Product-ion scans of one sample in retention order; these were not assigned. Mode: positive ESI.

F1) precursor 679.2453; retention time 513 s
[365.1335,100.0] [337.1039,55.1] [366.1365,31.9] [283.2622,14.9] [676.6213,10.2] [338.1042,8.8] [284.2702,7.0] [677.4540,6.3] [243.1017,5.0] [366.2880,4.9] [677.6011,4.9] [117.0918,4.7] [676.4609,4.5] [289.2371,4.1] [299.7244,4.1] [353.2425,4.1] [170.1155,3.9] [205.1310,3.9] [115.1124,3.6] [384.3315,3.6] [527.3785,3.6] [174.1611,3.4]

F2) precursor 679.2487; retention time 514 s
[365.1353,100.0] [337.1024,39.7] [366.1348,30.8] [283.2626,15.2] [338.1119,8.5] [677.6038,7.7] [284.2646,6.4] [677.4563,5.9] [479.3734,5.1] [367.1389,4.9] [291.2012,4.8] [661.4659,4.8] [243.0952,4.0] [676.6113,4.0] [317.2482,3.8] [149.0597,3.7] [370.2287,3.7] [121.0975,3.6] [269.7133,3.6] [523.4861,3.6] [605.4807,3.6] [665.4757,3.6]

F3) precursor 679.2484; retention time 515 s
[365.1346,100.0] [337.1021,51.8] [366.1393,24.3] [338.1068,14.7] [677.6071,8.2] [283.2622,7.0] [676.6077,6.1] [233.1770,4.7] [677.4656,4.7] [284.2657,4.2] [339.1095,3.3] [192.9451,3.2] [270.2295,3.2] [350.6857,3.0] [231.1383,2.8] [343.2901,2.7] [185.0141,2.5] [191.0800,2.5] [482.3338,2.5] [171.1021,2.4] [186.1245,2.4] [240.1779,2.4]

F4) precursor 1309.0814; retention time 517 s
[451.3532,100.0] [879.7201,56.3] [452.3556,35.3] [880.7266,30.4] [469.3642,29.1] [881.7294,11.3] [453.3632,6.2] [470.3633,6.2] [471.3737,3.9] [492.3782,3.5] [882.7366,2.4]

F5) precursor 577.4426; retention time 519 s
[577.4462,100.0] [337.1050,81.2] [365.1343,80.0] [569.4304,37.5] [261.1105,30.2] [241.2083,24.5] [173.1528,19.6] [571.4072,18.8] [366.1383,18.4] [231.1950,17.6] [227.1980,16.3] [571.9205,16.3] [267.1696,15.9] [536.5660,15.9] [568.9287,15.5] [575.4743,14.3] [569.9389,13.1] [338.1046,12.7] [175.1413,11.8] [574.3908,11.0] [262.1125,10.6] [561.4375,10.6]

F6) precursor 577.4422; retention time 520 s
[577.4489,100.0] [337.1025,44.2] [568.9323,37.0] [569.4327,22.5] [365.1334,19.0] [261.1102,17.1] [569.9446,12.8] [175.1311,11.8] [571.9073,10.8] [115.1109,10.7] [173.1526,10.5] [571.4135,10.0] [272.2006,9.1] [570.4324,8.9] [231.1927,7.7] [569.7540,7.2] [575.4001,7.2] [117.0874,6.4] [563.3671,5.7] [267.1600,5.4] [336.7791,5.3] [574.3932,5.3]

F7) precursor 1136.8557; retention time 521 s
[1136.8550,100.0] [365.1273,14.8] [283.1928,12.8] [249.1085,10.3] [973.7003,9.9] [251.1208,9.5] [999.8553,9.5] [129.0716,9.1] [261.1078,9.1] [459.9854,9.1] [521.5095,9.1] [590.4152,9.1] [620.4867,9.1] [705.4109,9.1] [131.1033,8.6] [173.1528,8.6] [179.0887,8.6] [269.1162,8.6] [359.2409,8.6] [392.2093,8.6] [525.9228,8.6] [601.4371,8.6]

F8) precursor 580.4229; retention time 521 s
[580.4255,100.0] [569.4352,53.5] [578.4474,50.5] [577.9489,42.8] [571.4091,39.9] [568.9341,39.2] [577.4454,38.5] [571.9106,37.4] [173.1506,30.4] [365.1317,28.2] [267.1574,23.4] [231.1981,17.9] [233.1676,17.2] [175.1305,14.6] [330.7390,14.6] [549.4238,13.9] [569.9324,12.5] [186.1340,11.7] [309.2398,11.7] [570.4308,11.0] [261.2042,10.3] [337.1037,10.3]

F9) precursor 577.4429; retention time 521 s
[577.4467,100.0] [568.9312,58.9] [337.1019,24.7] [569.4327,24.3] [173.1538,16.7] [261.1088,14.0] [569.9363,13.3] [571.4053,12.4] [570.4387,10.9] [572.4200,10.2] [365.1344,9.8] [338.1055,9.4] [231.1921,8.7] [115.1107,7.7] [571.9153,7.1] [298.7374,6.6] [328.2549,6.1] [269.7170,5.6] [327.7633,5.5] [301.2152,5.2] [575.3795,5.0] [241.2010,4.9]

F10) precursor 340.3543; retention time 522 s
[340.3549,100.0] [338.1069,29.2] [163.0734,24.1] [105.0319,10.4] [224.1402,4.8] [185.1357,3.8] [164.0751,3.7] [181.0842,3.1] [138.0658,3.0] [146.0290,3.0] [338.1595,3.0] [201.0819,2.9] [277.2190,2.9] [338.3497,2.7] [337.1011,2.1]

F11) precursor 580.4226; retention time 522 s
[577.9465,100.0] [580.4260,97.7] [577.4424,58.3] [173.1539,47.1] [569.4356,44.5] [578.4481,42.2] [568.9344,37.7] [571.4103,25.1] [569.9365,20.8] [117.0900,18.4] [571.9076,13.1] [369.2605,11.4] [337.1029,10.3] [289.2326,10.1] [233.1743,9.0] [330.2385,8.6] [243.1700,8.3] [115.1125,7.9] [231.1975,7.9] [365.1361,7.9] [272.1921,7.7] [175.1313,6.9]

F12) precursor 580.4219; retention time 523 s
[580.4251,100.0] [577.9476,70.9] [577.4456,57.5] [569.4344,41.4] [578.4492,36.5] [173.1530,31.3] [571.4117,24.9] [568.9338,24.8] [115.1112,15.0] [569.9357,14.4] [571.9127,11.8] [272.1948,11.7] [572.4088,10.5] [231.1951,8.9] [298.7358,7.7] [243.1772,7.4] [267.1523,7.4] [270.2211,7.2] [117.0901,7.1] [269.7203,7.0] [347.2837,6.5] [570.4330,6.3]

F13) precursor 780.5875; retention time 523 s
[780.5920,100.0] [365.1353,98.0] [283.2627,41.3] [778.6735,36.9] [255.2274,34.0] [366.1382,31.1] [777.6216,31.1] [777.5263,21.4] [778.5538,21.4] [338.1104,18.0] [337.1056,15.1] [772.5621,15.1] [173.1501,14.1] [237.1158,13.6] [117.0903,12.6] [270.1216,12.6] [287.1983,12.6] [335.1757,12.6] [183.1179,12.1] [237.2199,12.1] [420.8747,12.1] [125.1002,11.7]

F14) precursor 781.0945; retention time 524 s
[781.0932,100.0] [365.1364,33.3] [283.2611,21.0] [173.1524,17.3] [337.1052,16.0] [779.5732,14.9] [778.6658,14.1] [778.5780,13.6] [366.1388,13.3] [779.5609,10.1] [778.5369,9.3] [659.4585,8.5] [298.7476,8.2] [367.2106,8.2] [157.1003,7.7] [255.2300,7.7] [280.2031,7.4] [382.3578,7.2] [416.0190,7.2] [768.5983,7.2] [115.1127,6.9] [175.1294,6.9]

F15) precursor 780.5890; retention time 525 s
[780.5923,100.0] [365.1339,35.0] [778.6664,33.2] [283.2632,23.8] [337.1070,17.4] [231.1879,13.6] [117.0896,11.8] [776.6214,11.1] [778.5862,9.8] [367.1401,9.6] [175.1315,9.4] [366.1313,9.1] [338.1007,8.9] [284.2661,8.7] [349.2537,8.7] [777.4691,8.0] [173.1518,7.6] [747.5687,7.3] [749.5432,7.3] [255.2336,7.1] [281.1355,6.2] [309.2782,6.2]

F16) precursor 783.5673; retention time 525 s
[781.1019,100.0] [783.5734,85.9] [781.5905,58.9] [780.5914,54.3] [365.1358,28.8] [173.1541,21.8] [366.1343,20.3] [117.0911,19.6] [781.6866,15.3] [175.1304,15.0] [233.1749,13.8] [337.0945,13.5] [116.1148,11.7] [311.2077,11.0] [781.3289,9.8] [772.0828,8.9] [203.1792,8.3] [576.4265,8.3] [282.1932,8.0] [309.2760,8.0] [371.2662,8.0] [471.2809,8.0]

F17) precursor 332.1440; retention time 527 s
[149.0588,100.0] [105.0344,28.3] [150.0606,10.7] [151.0956,5.7] [106.0366,5.6] [104.8953,3.4] [123.0736,3.1] [253.1883,3.0] [223.0668,2.9] [233.0916,2.9] [267.1527,2.9] [295.2317,2.9]

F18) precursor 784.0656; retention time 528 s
[365.1377,100.0] [781.5894,80.6] [781.0912,73.8] [780.5876,62.5] [337.1030,53.0] [784.0709,50.5] [782.0856,47.7] [173.1529,27.2] [338.0997,17.3] [115.1084,15.2] [781.4955,14.1] [780.4921,12.4] [149.0631,11.0] [117.0873,10.6] [163.0778,10.6] [747.5569,10.6] [175.1319,10.2] [538.5034,10.2] [328.2700,9.5] [575.3651,9.5] [270.2389,9.2] [366.1412,9.2]

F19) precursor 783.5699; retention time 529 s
[780.5936,100.0] [781.0934,98.8] [783.5770,95.8] [781.5918,84.0] [365.1354,63.8] [337.1068,43.3] [768.6023,27.6] [260.2320,23.7] [173.1541,21.1] [231.1984,18.7] [772.5920,16.6] [780.6794,15.4] [115.1090,13.4] [117.0918,13.1] [570.5616,12.5] [369.2583,12.2] [261.2189,11.6] [338.1111,10.1] [471.3077,10.1] [781.8608,9.5] [717.5795,9.2] [780.9854,8.9]

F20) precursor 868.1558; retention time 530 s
[868.1583,100.0] [365.1339,51.8] [337.1063,29.8] [309.2751,27.7] [173.1495,25.5] [864.6165,24.8] [865.5597,24.8] [231.1875,23.4] [864.6829,22.7] [865.6475,22.7] [865.7252,22.7] [213.1699,22.0] [256.2298,20.6] [157.1204,19.9] [477.3318,18.4] [627.4074,18.4] [135.1082,17.7] [471.1133,17.7] [551.4297,17.7] [864.8968,17.7] [866.5939,17.7] [133.0822,17.0]

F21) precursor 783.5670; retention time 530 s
[781.0974,100.0] [780.5919,92.7] [783.5752,74.4] [781.5982,51.4] [365.1359,36.3] [173.1531,28.5] [471.3076,13.0] [780.0867,10.3] [327.7650,9.8] [337.1028,9.8] [780.6745,9.8] [115.1121,9.1] [781.5374,7.8] [366.1349,7.5] [781.3998,7.5] [289.2358,7.3] [175.1279,7.1] [367.1418,7.1] [243.2081,6.8] [469.3026,6.8] [98.0630,6.4] [283.2630,6.4]

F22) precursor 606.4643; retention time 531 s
[606.4665,100.0] [365.1337,98.4] [366.1410,54.4] [267.1532,33.9] [597.9492,31.0] [261.1080,22.8] [598.4412,17.1] [173.1582,13.9] [115.1104,12.3] [598.9510,12.3] [175.1318,12.0] [265.1476,11.7] [604.5475,10.4] [414.8199,10.1] [214.1521,9.2] [160.1427,8.5] [231.1863,8.2] [231.1325,7.9] [333.1989,7.9] [163.0770,7.6] [233.0695,7.6] [284.1642,7.6]

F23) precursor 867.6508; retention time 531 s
[867.6549,100.0] [173.1535,46.4] [115.1106,36.2] [865.5744,21.4] [291.2144,21.0] [365.1352,15.6] [865.7585,15.6] [231.1992,13.8] [117.0897,13.4] [557.4218,13.4] [865.6940,12.5] [145.1010,11.6] [323.2942,11.6] [178.1403,11.2] [214.1667,11.2] [233.1709,10.7] [282.1836,10.7] [310.2794,10.7] [256.2350,10.3] [375.3154,10.3] [384.1991,10.3] [175.1281,9.8]

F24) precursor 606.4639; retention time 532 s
[606.4684,100.0] [365.1351,55.5] [597.9526,23.5] [366.1387,17.1] [600.9318,14.6] [423.3615,13.6] [598.4543,12.9] [267.1547,11.6] [173.1564,10.2] [261.1053,10.0] [603.4546,8.3] [231.1961,6.4] [262.1136,6.1] [337.1031,5.9] [600.4401,5.9] [117.0887,5.7] [223.0941,5.4] [233.1726,5.4] [604.5455,5.1] [291.1542,4.9] [371.2361,4.5] [279.1947,4.2]

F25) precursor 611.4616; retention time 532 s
[423.3623,100.0] [424.3668,47.0] [295.2235,11.9] [117.0891,9.7] [609.4539,9.7] [277.2151,9.5] [214.1520,9.2] [425.3748,8.9] [183.0993,8.3] [149.0932,8.0] [155.1051,8.0] [185.1342,7.7] [231.2028,7.7] [173.1581,7.5] [309.2811,7.3] [267.1594,7.2] [608.9488,7.0] [159.1163,6.6] [201.1668,6.6] [594.5486,6.6] [600.9211,6.6] [299.2360,6.5]

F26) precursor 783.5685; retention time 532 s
[781.0952,100.0] [780.5916,63.2] [365.1345,43.2] [783.5756,42.7] [781.5923,34.3] [471.3409,15.9] [337.1051,13.4] [115.1106,12.0] [338.1080,10.1] [173.1527,9.4] [366.1406,9.1] [231.1957,7.9] [117.0902,7.7] [772.0754,7.5] [163.0762,6.6] [175.1344,5.4] [547.3988,5.1] [781.6781,4.7] [369.2557,4.6] [385.8200,4.6] [174.1402,4.4] [607.3911,4.3]

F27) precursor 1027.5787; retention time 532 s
[365.1351,100.0] [366.1362,20.9] [685.4349,11.8] [686.4357,5.0] [367.1415,4.0] [664.4522,4.0] [1027.5789,4.0] [663.4670,3.1] [495.2520,2.8] [665.4642,2.5] [261.1112,2.2] [100.0537,2.1] [802.9398,2.1] [177.0937,2.1] [280.9526,2.1] [1025.7166,2.1]

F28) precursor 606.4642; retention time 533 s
[606.4668,100.0] [597.9541,21.5] [365.1354,21.1] [598.4563,18.7] [173.1518,9.3] [598.9531,9.1] [261.1076,8.3] [115.1094,7.6] [267.1566,4.7] [366.1394,4.6] [600.4331,4.6] [600.9296,4.2] [604.4306,4.2] [175.1299,3.6] [423.3650,3.6] [269.7177,3.2] [233.1774,3.1] [367.1357,3.1] [599.4645,3.0] [356.7865,2.9] [328.2526,2.8] [299.2426,2.7]

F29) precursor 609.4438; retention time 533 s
[606.4675,100.0] [609.4473,90.2] [606.9692,70.6] [423.3586,65.6] [607.4730,57.1] [598.4583,43.4] [597.9518,27.0] [424.3627,19.6] [598.9597,18.6] [600.4338,18.5] [173.1495,16.6] [365.1307,13.1] [600.9308,12.5] [115.1100,12.1] [117.0906,10.5] [267.1551,10.0] [577.4904,9.0] [241.1961,8.2] [405.3524,8.2] [347.2809,7.5] [601.4349,7.2] [295.2342,6.8]

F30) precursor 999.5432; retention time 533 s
[337.1040,100.0] [338.1064,18.3] [685.4391,16.0] [686.4422,9.8] [999.5559,6.8] [664.4587,3.3] [496.2683,3.0] [663.4524,2.5] [366.1357,2.4] [187.0969,2.2] [339.1192,2.2] [687.4359,2.2] [119.0490,2.1]

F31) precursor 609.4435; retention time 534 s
[609.4452,100.0] [606.9681,86.9] [606.4673,77.2] [607.4703,38.5] [173.1520,22.5] [598.4551,21.7] [600.4312,21.6] [600.9304,20.2] [597.9495,15.3] [598.9542,13.9] [231.1952,10.0] [115.1126,8.3] [599.4576,7.1] [175.1379,6.9] [577.4734,6.7] [174.1537,6.3] [365.1360,6.0] [267.1551,5.9] [601.4359,5.7] [295.2300,5.3] [241.1959,5.0] [272.1974,4.9]

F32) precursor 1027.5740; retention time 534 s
[365.1348,100.0] [366.1386,24.0] [685.4323,11.6] [686.4368,7.6] [664.4550,4.3] [367.1344,3.6] [495.2647,3.2] [663.4454,2.6] [687.4384,2.6] [496.2676,2.3] [1027.5797,2.2]

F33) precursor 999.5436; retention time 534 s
[337.1037,100.0] [338.1058,18.8] [685.4329,15.1] [686.4404,9.8] [999.5558,5.4] [339.1070,4.4] [687.4238,3.3] [496.2701,2.8] [495.2612,2.5] [995.7787,2.1]

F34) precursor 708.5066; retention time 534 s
[365.1345,100.0] [366.1381,31.5] [383.1382,17.0] [708.5065,13.9] [664.4545,12.2] [439.2002,11.5] [663.4520,11.1] [495.2595,6.8] [327.0757,6.5] [440.2096,6.2] [367.1358,4.4] [607.4015,3.4] [705.4864,3.1] [311.2849,2.8] [205.1252,2.7] [384.1436,2.6] [105.0351,2.3] [173.1576,2.3] [135.1144,2.3] [324.8897,2.3] [368.1395,2.3] [666.4716,2.3]

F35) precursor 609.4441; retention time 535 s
[609.4485,100.0] [606.4680,88.4] [606.9705,61.7] [173.1526,27.6] [607.4736,27.5] [598.4564,21.3] [597.9520,20.1] [115.1104,12.7] [269.7180,9.8] [598.9612,8.8] [600.4343,7.4] [117.0917,6.8] [601.4329,6.6] [298.7375,5.7] [214.1562,5.1] [289.2406,5.0] [231.1954,4.8] [233.1767,4.6] [243.1778,4.6] [116.1159,4.6] [577.4756,4.3] [301.2202,4.1]

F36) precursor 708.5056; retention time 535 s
[365.1352,100.0] [366.1370,27.4] [708.5114,20.1] [383.1393,16.7] [663.4525,15.6] [439.1999,12.5] [664.4565,11.2] [327.0818,10.3] [440.2058,8.3] [495.2683,8.0] [384.1423,3.4] [665.4694,3.4] [367.1425,3.0] [608.3953,2.8] [607.3904,2.7] [705.6140,2.7] [439.2756,2.6] [441.2093,2.6] [496.2717,2.5] [627.4227,2.5] [666.4548,2.5] [174.1639,2.3]

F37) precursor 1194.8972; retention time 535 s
[1194.9037,100.0] [535.3970,7.7] [663.4488,7.7] [531.4028,7.0] [173.1524,6.1] [309.2823,5.9] [854.6700,5.5] [290.2493,5.3] [231.0722,5.0] [277.1368,4.8] [308.2412,4.8] [115.0741,4.4] [537.1765,4.4] [115.1092,4.2] [292.2069,4.2] [317.1603,4.2] [996.5152,4.2] [117.0930,4.1] [310.2831,4.1] [337.1026,3.9] [338.1091,3.9] [874.0875,3.9]

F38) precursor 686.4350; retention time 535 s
[686.4401,100.0] [666.4605,30.3] [268.1586,15.4] [309.2715,14.5] [496.2620,13.7] [341.2713,13.3] [261.1155,12.4] [650.5723,12.4] [107.0878,12.0] [117.0889,11.6] [179.1182,11.6] [196.1232,11.6] [683.1591,11.2] [664.9233,10.8] [233.1743,10.4] [268.2628,10.4] [486.3293,10.4] [610.4012,10.4] [111.0785,10.0] [129.9882,10.0] [269.2504,10.0] [365.1198,10.0]

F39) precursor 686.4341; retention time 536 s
[686.4431,100.0] [666.4457,20.9] [157.1198,18.8] [442.2057,15.5] [665.4658,15.1] [683.1488,13.4] [384.1448,12.1] [649.4652,12.1] [667.4504,12.1] [684.5266,11.7] [290.7339,11.3] [517.3729,11.3] [255.1606,10.9] [292.2138,10.5] [339.3019,10.5] [427.3733,10.5] [439.2131,10.5] [651.5594,10.5] [677.0080,10.5] [135.0829,10.0] [217.1390,10.0] [394.3548,10.0]

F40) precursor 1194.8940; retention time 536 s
[1194.9008,100.0] [1192.9039,24.2] [281.2486,10.9] [533.3447,9.4] [239.9566,8.8] [252.1462,8.8] [688.0526,8.5] [1191.8384,7.6] [427.2213,7.3] [159.0804,7.0] [385.2367,7.0] [528.4435,7.0] [685.4296,7.0] [778.9039,7.0] [107.9660,6.7] [115.0749,6.7] [257.0984,6.7] [265.0747,6.7] [297.8689,6.7] [309.8490,6.7] [533.5023,6.7] [535.4141,6.7]

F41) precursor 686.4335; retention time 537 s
[686.4337,100.0] [157.1205,18.7] [683.9741,18.3] [173.1471,17.8] [206.1359,17.4] [684.6345,14.5] [411.3680,11.6] [115.0696,11.2] [118.0985,11.2] [648.5827,11.2] [117.0874,10.8] [665.4586,10.8] [666.4616,10.8] [370.1562,10.4] [679.9918,10.4] [271.2338,10.0] [391.3042,10.0] [155.1056,9.5] [204.1638,9.5] [215.1641,9.5] [303.2625,9.5] [310.2160,9.5]

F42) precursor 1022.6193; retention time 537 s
[365.1346,100.0] [495.2643,31.6] [663.4527,31.4] [551.3267,14.1] [366.1369,13.7] [439.2035,13.2] [685.4320,10.6] [664.4572,9.1] [552.3304,7.5] [496.2691,6.5] [163.0750,6.3] [497.2696,5.7] [665.4662,5.2] [440.2092,4.2] [608.4050,3.5] [383.1404,3.4] [607.3878,3.0] [680.4749,2.8] [355.2824,2.6] [243.0992,2.5] [344.1688,2.5] [686.4321,2.4]

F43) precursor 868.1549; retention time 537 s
[868.1536,100.0] [173.1513,27.2] [233.1743,18.7] [255.2304,16.4] [115.1106,13.2] [157.1222,10.6] [365.1370,10.4] [231.1973,9.7] [117.0902,9.0] [175.1323,8.8] [253.2192,8.8] [337.0991,8.3] [865.6561,7.4] [174.1548,7.2] [205.0995,6.7] [309.2897,6.2] [557.4211,6.2] [864.6343,6.2] [399.9923,6.0] [176.1317,5.8] [321.1021,5.8] [328.2632,5.8]

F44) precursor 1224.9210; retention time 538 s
[309.2762,100.0] [1224.9266,46.4] [310.2812,27.2] [562.4104,7.5] [311.2878,7.0] [563.4376,6.6] [639.4606,5.4] [561.4171,5.2] [998.6674,5.1] [440.2212,4.9] [561.3475,4.5] [480.3796,4.2] [545.4261,4.2] [349.1943,4.0] [563.3962,4.0] [266.2537,3.8] [351.8744,3.8] [564.4785,3.8] [570.4090,3.8] [219.1383,3.7] [281.1723,3.7] [371.3008,3.7]

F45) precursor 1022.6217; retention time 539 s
[365.1348,100.0] [495.2642,29.5] [663.4535,27.8] [685.4322,12.2] [664.4564,12.0] [366.1387,11.8] [496.2676,10.5] [607.3986,9.2] [439.2014,8.9] [551.3283,7.8] [552.3321,7.3] [343.1519,6.6] [163.0751,5.1] [344.1529,4.4] [686.4349,4.3] [309.2791,4.0] [681.4861,3.9] [105.0339,3.3] [497.2685,3.0] [440.2069,3.0] [680.4805,2.9] [709.5140,2.3]

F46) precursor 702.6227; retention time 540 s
[365.1351,100.0] [702.6234,40.6] [309.2793,39.4] [163.0754,17.9] [700.5211,13.5] [105.0321,11.3] [164.0770,11.2] [343.1550,10.0] [310.2794,9.4] [267.1565,8.1] [685.5936,7.7] [311.2920,6.7] [117.0896,6.5] [269.1326,6.5] [383.1465,6.0] [511.3937,5.8] [250.2112,5.6] [309.2266,5.6] [700.6140,5.6] [109.0884,5.4] [135.0065,5.0] [137.1284,5.0]

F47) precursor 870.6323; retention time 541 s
[867.6534,100.0] [868.1578,91.0] [868.6616,82.3] [870.6387,70.0] [115.1149,29.4] [365.1353,21.6] [173.1509,20.1] [117.0906,16.2] [337.1018,15.6] [233.1812,14.1] [175.1329,13.5] [531.4065,13.2] [255.2314,11.1] [405.3327,10.8] [231.1928,10.2] [691.6486,9.0] [482.3603,8.7] [485.3357,8.7] [267.1598,8.4] [447.8672,8.4] [443.3012,8.1] [249.1839,7.8]

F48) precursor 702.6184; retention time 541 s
[365.1346,100.0] [702.6213,43.5] [309.2776,36.5] [163.0754,28.7] [700.5214,12.8] [699.5488,12.5] [105.0346,11.8] [699.4855,10.9] [310.2817,8.7] [700.6300,7.7] [311.2929,7.5] [343.1558,7.5] [362.7578,6.8] [685.5869,6.8] [117.0681,6.4] [164.0762,6.4] [313.7172,6.4] [423.3380,6.4] [547.3612,6.1] [618.5197,6.1] [639.4510,6.1] [337.0991,5.9]

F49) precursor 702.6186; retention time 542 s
[365.1372,100.0] [702.6273,49.0] [309.2765,40.3] [310.2799,40.3] [233.1744,16.2] [163.0753,15.4] [105.0355,13.6] [311.2965,12.8] [343.1522,11.3] [137.1264,11.0] [699.5275,11.0] [307.2646,10.4] [366.1355,10.1] [700.5189,10.1] [283.2603,9.0] [697.1885,9.0] [699.4868,8.7] [105.0688,8.4] [337.1071,8.1] [214.1495,7.8] [336.1745,7.5] [439.3614,7.5]

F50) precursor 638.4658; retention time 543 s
[635.4886,100.0] [635.9931,76.6] [636.4912,60.1] [638.4721,57.1] [626.9872,24.0] [627.9807,21.4] [272.6966,15.3] [269.7218,14.9] [115.1111,13.3] [231.1961,12.3] [323.1366,12.3] [629.4565,12.0] [221.1238,10.4] [325.2026,10.4] [166.0996,9.4] [337.1085,9.4] [338.1055,9.4] [272.1998,9.1] [322.1046,9.1] [397.3464,9.1] [507.3998,9.1] [618.4635,9.1]

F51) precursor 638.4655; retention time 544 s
[635.9923,100.0] [638.4681,79.9] [635.4908,73.5] [636.4935,47.6] [626.9760,22.3] [115.1118,17.2] [627.4777,13.2] [173.1535,13.0] [627.9799,12.7] [629.4537,12.7] [325.1996,9.2] [480.3801,8.0] [117.0872,7.9] [636.5716,7.1] [365.1337,6.9] [635.5742,6.6] [429.2739,5.9] [411.3631,5.8] [290.2321,4.8] [235.1699,4.7]

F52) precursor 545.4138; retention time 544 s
[545.4160,100.0] [337.1017,26.9] [261.1424,25.2] [163.1126,15.3] [543.4025,13.9] [479.3784,8.8] [126.0271,8.5] [291.2220,8.2] [117.0961,7.8] [233.0770,7.8] [365.1401,7.5] [439.3628,7.5] [292.3053,7.1] [135.0019,6.8] [240.1631,6.8] [466.0950,6.8] [526.5573,6.8] [128.1158,6.5] [219.1620,6.5] [225.0045,6.5] [256.1172,6.5] [318.8939,6.5]

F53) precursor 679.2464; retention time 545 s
[364.9883,100.0] [336.9690,50.3] [365.9905,27.6] [337.9727,14.6] [283.1454,14.0] [676.3329,8.9] [382.9821,7.2] [366.9934,5.5] [677.2013,5.0] [677.3376,4.9] [663.1840,4.1] [284.1500,4.0] [477.1877,4.0] [338.9683,3.9] [232.1015,3.4] [440.0267,3.3] [383.9866,2.8] [662.1885,2.6] [239.0604,2.5] [662.3215,2.5] [175.0710,2.3] [257.7636,2.3]

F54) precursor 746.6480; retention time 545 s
[309.1533,100.0] [310.1547,31.8] [743.2449,23.7] [744.2640,19.2] [311.1629,17.5] [744.3723,15.5] [309.1126,12.2] [431.0707,11.8] [101.0219,11.0] [237.0730,11.0] [518.9073,11.0] [204.9976,10.6] [241.1055,10.6] [413.0602,10.6] [423.1818,10.6] [428.1141,10.6] [721.1486,10.6] [138.0831,10.2] [150.0039,10.2] [277.0718,10.2] [172.0621,9.8] [232.9839,9.8]

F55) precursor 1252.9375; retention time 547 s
[173.0776,100.0] [115.0672,67.3] [364.9948,67.3] [309.1640,56.4] [1248.3080,49.1] [310.1523,47.3] [193.0807,45.5] [204.0171,43.6] [689.2060,43.6] [1170.0032,43.6] [286.8850,41.8] [621.2814,41.8] [640.2061,41.8] [118.0492,40.0] [943.2417,40.0] [1089.2911,40.0] [283.1568,38.2] [293.0987,38.2] [504.9571,38.2] [678.1978,38.2] [714.1630,38.2] [941.8930,38.2]

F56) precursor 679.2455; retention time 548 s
[364.9890,100.0] [336.9684,72.9] [365.9935,24.0] [337.9714,15.0] [283.1479,11.2] [676.3366,9.7] [284.1552,7.5] [677.3348,5.0] [677.2374,4.4] [338.9726,4.2] [366.9944,3.4] [663.1840,3.1] [677.1909,3.0] [439.0285,2.7] [440.0331,2.7] [369.1144,2.6] [675.2197,2.6] [664.1775,2.3] [363.1110,2.2]

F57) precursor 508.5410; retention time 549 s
[284.0672,100.0] [506.9927,92.1] [256.0559,81.6] [336.8403,71.0] [134.8958,65.8] [284.8242,65.8] [364.8455,63.1] [337.8301,60.5] [151.9923,57.9] [198.8640,57.9] [214.0500,57.9] [277.9635,57.9] [180.9418,55.3] [224.9789,55.3] [113.9992,52.6] [166.9353,52.6] [171.0039,52.6] [175.7981,52.6] [251.2533,52.6] [348.9626,52.6] [382.0200,52.6] [465.0043,52.6]

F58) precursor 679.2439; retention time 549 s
[364.8419,100.0] [336.8335,44.8] [365.8432,14.1] [283.0331,11.8] [337.8354,9.9] [676.0642,7.8] [677.0596,4.0] [284.0352,3.0] [116.9977,2.9] [662.9272,2.7] [476.9967,2.6] [663.9214,2.3]

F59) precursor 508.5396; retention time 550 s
[256.0535,100.0] [269.0314,84.8] [336.8249,80.4] [284.0684,78.3] [270.0290,63.0] [364.8405,63.0] [257.0605,56.5] [245.9140,54.3] [102.0103,52.2] [201.0446,52.2] [251.0421,52.2] [111.9944,50.0] [266.9420,50.0] [105.9906,47.8] [114.9581,47.8] [238.9519,47.8] [242.0833,47.8] [366.8422,47.8] [243.8148,45.6] [266.9712,45.6] [354.0708,45.6] [365.8394,45.6]

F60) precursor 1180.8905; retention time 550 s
[309.0292,100.0] [310.0319,20.0] [121.0033,6.3] [311.0374,5.1] [1174.8859,4.9] [364.8365,4.8] [353.0151,4.5] [109.0154,4.0] [165.0303,3.9] [283.0425,3.9] [155.0505,3.7] [610.6296,3.7] [100.9733,3.6] [276.9272,3.6] [307.9062,3.4] [1019.7818,3.4] [1178.7378,3.4] [260.9015,3.3] [322.8803,3.3] [349.9135,3.3] [743.8167,3.3] [800.9779,3.3]

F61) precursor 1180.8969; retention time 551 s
[309.0293,100.0] [310.0312,24.1] [311.0345,6.1] [364.8380,5.5] [1178.9163,5.2] [109.0116,4.1] [176.9671,3.6] [734.9644,3.6] [1177.9396,3.4] [354.0237,3.3] [189.0108,3.2] [423.8361,3.2] [911.8810,3.2] [273.0367,3.0] [126.9783,2.9] [151.0234,2.9] [336.8222,2.9] [408.0419,2.9] [226.9473,2.8] [289.0249,2.8] [311.9855,2.8] [111.0247,2.7]

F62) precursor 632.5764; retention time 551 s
[283.0357,100.0] [173.0149,31.2] [433.0078,25.1] [231.0075,19.0] [626.4739,15.6] [284.0335,14.2] [232.9891,13.9] [626.9763,12.9] [486.9285,12.5] [241.0051,12.2] [289.0037,11.2] [132.9752,10.8] [481.9769,10.5] [115.0177,10.2] [114.9808,9.8] [190.9485,9.5] [413.0526,9.5] [231.9957,8.8] [385.9956,8.8] [285.0446,8.5] [306.9930,8.5] [327.9852,8.5]

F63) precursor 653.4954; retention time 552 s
[336.8327,100.0] [337.8353,27.1] [364.8464,7.0] [370.9468,6.7] [620.9709,4.8] [260.8997,4.5] [360.9456,4.5] [309.0330,4.4] [378.9432,4.2] [312.9496,4.1] [651.0050,4.1] [651.9877,4.1] [338.8337,4.0] [634.1007,3.8] [249.0170,3.4] [200.9769,3.2] [151.9922,3.0] [339.8417,3.0] [173.9976,2.9] [307.0147,2.9] [322.9920,2.9] [110.0073,2.8]

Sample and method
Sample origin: Homo sapiens
Instrument: maXis
Preparation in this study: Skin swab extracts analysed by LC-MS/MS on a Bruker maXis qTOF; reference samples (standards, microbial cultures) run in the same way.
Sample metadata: material: skin swab
Study: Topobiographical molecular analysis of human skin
